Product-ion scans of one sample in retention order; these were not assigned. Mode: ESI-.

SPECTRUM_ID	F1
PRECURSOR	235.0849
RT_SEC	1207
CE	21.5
m/z, Height
67.0476, 13
90.9320, 67
102.9323, 26
103.9187, 18
106.9268, 25
128.9842, 17
145.0156, 100
146.9586, 56
159.8845, 17
160.8922, 15
173.0106, 20
178.0412, 19
199.8516, 17
202.9389, 63
203.9400, 15
214.0095, 19
//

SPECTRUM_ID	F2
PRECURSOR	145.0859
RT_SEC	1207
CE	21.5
m/z, Height
71.0746, 3
71.0789, 3
83.0486, 3
99.0799, 3
99.9242, 6
100.9322, 55
101.0593, 6
101.9322, 7
115.9194, 100
116.9193, 12
116.9272, 4
145.0857, 5
//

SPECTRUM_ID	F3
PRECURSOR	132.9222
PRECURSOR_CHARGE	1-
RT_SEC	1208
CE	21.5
m/z, Height
100.9322, 9
115.9194, 100
116.9196, 5
132.9222, 20
//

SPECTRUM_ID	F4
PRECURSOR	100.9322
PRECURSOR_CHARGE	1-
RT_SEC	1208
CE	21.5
m/z, Height
83.9292, 1
100.9321, 100
//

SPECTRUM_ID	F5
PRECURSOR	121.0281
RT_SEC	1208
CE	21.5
m/z, Height
63.7431, 2
70.8209, 14
79.2082, 2
94.0284, 3
121.0282, 100
//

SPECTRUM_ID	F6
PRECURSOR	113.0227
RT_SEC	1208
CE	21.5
m/z, Height
68.9942, 100
//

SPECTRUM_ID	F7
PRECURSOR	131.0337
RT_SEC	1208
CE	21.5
m/z, Height
69.0058, 100
69.0330, 5
85.0646, 11
87.0438, 31
98.9371, 4
99.9241, 21
113.9248, 70
131.0337, 23
//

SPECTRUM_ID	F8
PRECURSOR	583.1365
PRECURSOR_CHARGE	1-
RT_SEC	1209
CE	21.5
m/z, Height
61.0884, 10
98.9472, 15
100.9324, 21
115.9192, 94
144.9221, 100
151.0183, 11
192.8848, 12
224.0344, 11
429.9318, 11
551.8397, 13
//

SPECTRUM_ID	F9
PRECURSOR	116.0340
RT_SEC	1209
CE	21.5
m/z, Height
69.5291, 16
69.5334, 8
99.9243, 100
100.9245, 4
//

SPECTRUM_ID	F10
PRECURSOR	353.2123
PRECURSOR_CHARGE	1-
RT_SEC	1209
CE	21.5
m/z, Height
70.0581, 15
70.0623, 10
204.9366, 3
216.8074, 3
353.2124, 100
//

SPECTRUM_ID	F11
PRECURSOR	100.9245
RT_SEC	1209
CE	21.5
m/z, Height
70.8789, 6
100.9246, 100
//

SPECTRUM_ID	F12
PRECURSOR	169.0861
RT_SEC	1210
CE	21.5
m/z, Height
71.0488, 11
83.0491, 4
97.0647, 9
125.0595, 11
125.0959, 100
169.0856, 42
//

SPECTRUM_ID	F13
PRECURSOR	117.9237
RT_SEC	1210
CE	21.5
m/z, Height
99.9243, 60
100.9243, 9
101.9223, 2
117.9271, 100
//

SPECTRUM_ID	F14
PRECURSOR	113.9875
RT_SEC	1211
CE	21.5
m/z, Height
57.0331, 2
59.0487, 5
68.9942, 100
69.9976, 89
97.9299, 17
113.9875, 19
//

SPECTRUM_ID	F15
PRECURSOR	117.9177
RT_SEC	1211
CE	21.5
m/z, Height
68.9902, 24
99.9243, 100
100.9244, 16
101.9230, 5
117.9177, 36
//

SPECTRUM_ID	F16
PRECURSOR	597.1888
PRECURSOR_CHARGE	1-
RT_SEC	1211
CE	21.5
m/z, Height
100.9322, 15
112.9840, 13
115.9193, 42
158.9744, 100
315.0057, 2
//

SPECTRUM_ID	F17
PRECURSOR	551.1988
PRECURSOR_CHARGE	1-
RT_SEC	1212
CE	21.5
m/z, Height
68.9942, 11
70.8832, 5
70.8873, 3
112.9842, 100
//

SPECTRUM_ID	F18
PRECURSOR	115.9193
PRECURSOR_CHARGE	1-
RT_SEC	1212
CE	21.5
m/z, Height
97.9299, 1
99.9243, 11
115.9193, 100
//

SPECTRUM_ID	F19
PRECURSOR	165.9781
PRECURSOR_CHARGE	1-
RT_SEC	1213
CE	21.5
m/z, Height
122.0311, 1
134.0057, 1
165.9780, 100
//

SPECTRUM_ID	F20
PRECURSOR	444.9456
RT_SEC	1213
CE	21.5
m/z, Height
50.9994, 76
57.0104, 96
181.9427, 84
193.8686, 86
228.2911, 100
332.3165, 90
395.9906, 95
//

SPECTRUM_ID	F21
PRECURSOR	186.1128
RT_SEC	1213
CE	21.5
m/z, Height
70.0686, 21
115.9189, 3
125.0958, 63
127.8882, 3
139.8880, 3
141.9036, 4
142.8969, 12
158.8918, 20
169.0861, 3
186.1127, 100
//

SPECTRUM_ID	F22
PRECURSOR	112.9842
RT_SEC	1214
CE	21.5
m/z, Height
68.9942, 100
112.9842, 9
//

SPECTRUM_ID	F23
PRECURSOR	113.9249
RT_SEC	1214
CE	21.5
m/z, Height
57.0331, 2
59.0487, 2
68.9942, 60
69.9976, 54
97.9299, 11
113.9249, 100
//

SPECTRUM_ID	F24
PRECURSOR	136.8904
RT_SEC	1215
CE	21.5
m/z, Height
69.9209, 12
69.9253, 11
71.9068, 2
93.0331, 17
93.0440, 3
136.8905, 100
//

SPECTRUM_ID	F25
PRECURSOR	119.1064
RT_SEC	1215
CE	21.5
m/z, Height
72.8998, 8
75.0075, 9
99.9241, 26
100.9245, 100
101.9224, 39
//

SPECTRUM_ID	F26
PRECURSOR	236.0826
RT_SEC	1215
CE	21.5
m/z, Height
69.0219, 9
75.0163, 10
91.9299, 16
101.8787, 9
103.9188, 24
174.0089, 28
176.0247, 75
178.0400, 100
190.9272, 16
203.9021, 13
203.9409, 33
204.9400, 44
236.0832, 22
//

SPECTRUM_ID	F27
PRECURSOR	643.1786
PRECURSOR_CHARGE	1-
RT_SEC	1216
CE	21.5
m/z, Height
100.9320, 22
115.9193, 51
147.8196, 3
156.9804, 3
158.9744, 100
199.1672, 3
319.9622, 3
337.1846, 3
430.8264, 3
//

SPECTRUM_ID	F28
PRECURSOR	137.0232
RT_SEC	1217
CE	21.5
m/z, Height
93.0332, 100
137.0232, 86
//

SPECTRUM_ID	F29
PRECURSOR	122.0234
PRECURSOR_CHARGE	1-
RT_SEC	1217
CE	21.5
m/z, Height
90.9915, 5
94.0285, 32
122.0235, 100
//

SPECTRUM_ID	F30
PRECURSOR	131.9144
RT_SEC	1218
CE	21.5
m/z, Height
99.9243, 7
100.9322, 6
115.9194, 100
//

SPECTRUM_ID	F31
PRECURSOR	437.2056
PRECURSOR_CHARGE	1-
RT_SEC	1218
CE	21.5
m/z, Height
58.9552, 3
66.0754, 4
68.9941, 12
105.0425, 3
112.9842, 100
//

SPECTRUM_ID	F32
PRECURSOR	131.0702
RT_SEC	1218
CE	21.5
m/z, Height
51.9589, 5
70.9199, 24
70.9241, 11
85.0281, 7
85.0644, 22
87.0439, 35
93.9806, 5
98.9377, 11
99.9243, 43
106.8571, 6
113.9249, 100
131.0701, 30
//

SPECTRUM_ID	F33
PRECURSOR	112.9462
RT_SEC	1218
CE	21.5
m/z, Height
68.9942, 100
//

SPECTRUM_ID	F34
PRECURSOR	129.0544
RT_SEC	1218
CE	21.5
m/z, Height
71.0082, 96
85.0281, 79
99.9245, 100
101.0230, 45
129.0545, 62
//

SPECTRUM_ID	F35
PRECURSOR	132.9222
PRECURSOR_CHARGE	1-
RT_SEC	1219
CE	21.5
m/z, Height
100.9321, 9
115.9193, 100
116.9194, 5
132.9221, 19
//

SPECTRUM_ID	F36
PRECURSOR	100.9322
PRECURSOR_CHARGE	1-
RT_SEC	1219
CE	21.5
m/z, Height
99.9243, 26
100.8989, 1
100.9246, 28
100.9321, 100
//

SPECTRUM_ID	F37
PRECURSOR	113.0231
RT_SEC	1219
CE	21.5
m/z, Height
68.9942, 100
//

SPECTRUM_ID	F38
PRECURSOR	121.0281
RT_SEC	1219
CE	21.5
m/z, Height
59.9073, 2
63.0121, 2
69.0034, 2
94.0282, 5
121.0281, 100
//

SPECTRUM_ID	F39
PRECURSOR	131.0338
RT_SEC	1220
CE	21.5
m/z, Height
71.0741, 9
71.0777, 24
85.0644, 18
87.0437, 45
99.9244, 23
113.9248, 100
131.0338, 19
//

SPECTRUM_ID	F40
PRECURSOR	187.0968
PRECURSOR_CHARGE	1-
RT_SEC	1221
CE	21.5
m/z, Height
59.0123, 1
92.9154, 1
92.9856, 1
97.0644, 2
99.9241, 2
113.9251, 1
115.9194, 2
125.0959, 46
126.0992, 3
142.8971, 11
143.1061, 2
143.8976, 13
158.8920, 16
159.8928, 18
177.0688, 1
187.0968, 100
//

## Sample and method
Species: Solanum lycopersicum
Acquired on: Thermo Q Exactive Plus Orbitrap
Preparation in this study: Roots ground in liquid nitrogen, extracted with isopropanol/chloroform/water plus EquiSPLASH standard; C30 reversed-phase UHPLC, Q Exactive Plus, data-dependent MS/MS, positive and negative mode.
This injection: material: roots; method: C30 reversed phase, negative mode; strain: Moneymaker; extract: isopropanol/chloroform/methanol lipid extraction; treatment: hypoxia (48 h waterlogging)
Data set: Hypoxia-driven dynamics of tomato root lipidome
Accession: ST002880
